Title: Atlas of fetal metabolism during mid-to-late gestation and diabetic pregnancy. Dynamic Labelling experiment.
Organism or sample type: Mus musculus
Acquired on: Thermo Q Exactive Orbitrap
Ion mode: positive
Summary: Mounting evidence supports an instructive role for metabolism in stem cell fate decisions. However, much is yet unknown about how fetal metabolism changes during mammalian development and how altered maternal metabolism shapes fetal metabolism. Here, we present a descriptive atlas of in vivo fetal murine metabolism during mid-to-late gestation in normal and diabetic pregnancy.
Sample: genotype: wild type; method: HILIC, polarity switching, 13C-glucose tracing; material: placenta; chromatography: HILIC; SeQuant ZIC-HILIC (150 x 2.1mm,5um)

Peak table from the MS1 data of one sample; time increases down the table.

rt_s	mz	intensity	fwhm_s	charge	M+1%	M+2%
560	285.120	2.2e4	32	-	-	-
560	808.245	1.5e4	19	-	-	-
560	638.202	1.2e4	32	-	-	-
560	280.934	1.0e4	13	-	-	-
560	426.160	9.7e3	33	-	-	-
560	316.133	9.3e3	16	-	-	-
563	273.036	6.1e4	23	1	11	-
563	520.252	2.7e4	23	-	-	-
563	217.129	2.3e4	16	-	-	-
563	122.071	2.2e4	22	-	-	-
563	301.169	2.1e4	19	-	-	-
563	340.181	1.8e4	13	-	-	-
563	331.146	1.6e4	20	-	-	-
563	671.002	1.5e4	19	-	-	-
563	173.140	1.5e4	13	-	-	-
563	638.077	1.4e4	26	-	-	-
563	441.144	1.4e4	13	-	-	-
563	342.188	1.3e4	16	-	-	-
563	287.063	1.2e4	13	-	-	-
563	277.139	9.9e3	13	-	-	-
563	360.139	9.4e3	13	-	-	-
563	729.518	9.2e3	22	-	-	-
563	329.004	9.2e3	36	-	-	-
563	342.139	7.8e3	19	-	-	-
563	163.060	7.3e3	19	-	-	-
563	813.867	6.0e3	22	-	-	-
566	315.185	1.1e5	16	-	-	-
566	237.015	5.8e4	23	-	-	-
566	191.066	4.0e4	22	-	-	-
566	649.020	3.9e4	19	-	-	-
566	297.174	3.9e4	16	-	-	-
566	265.111	3.3e4	22	-	-	-
566	667.227	3.2e4	26	1	35	-
566	273.143	3.2e4	16	-	-	-
566	227.115	2.8e4	13	-	-	-
566	139.039	2.0e4	20	-	-	-
566	189.123	2.0e4	19	-	-	-
566	444.269	1.6e4	16	-	-	-
566	987.909	1.4e4	40	-	-	-
566	172.097	1.2e4	183	-	-	-
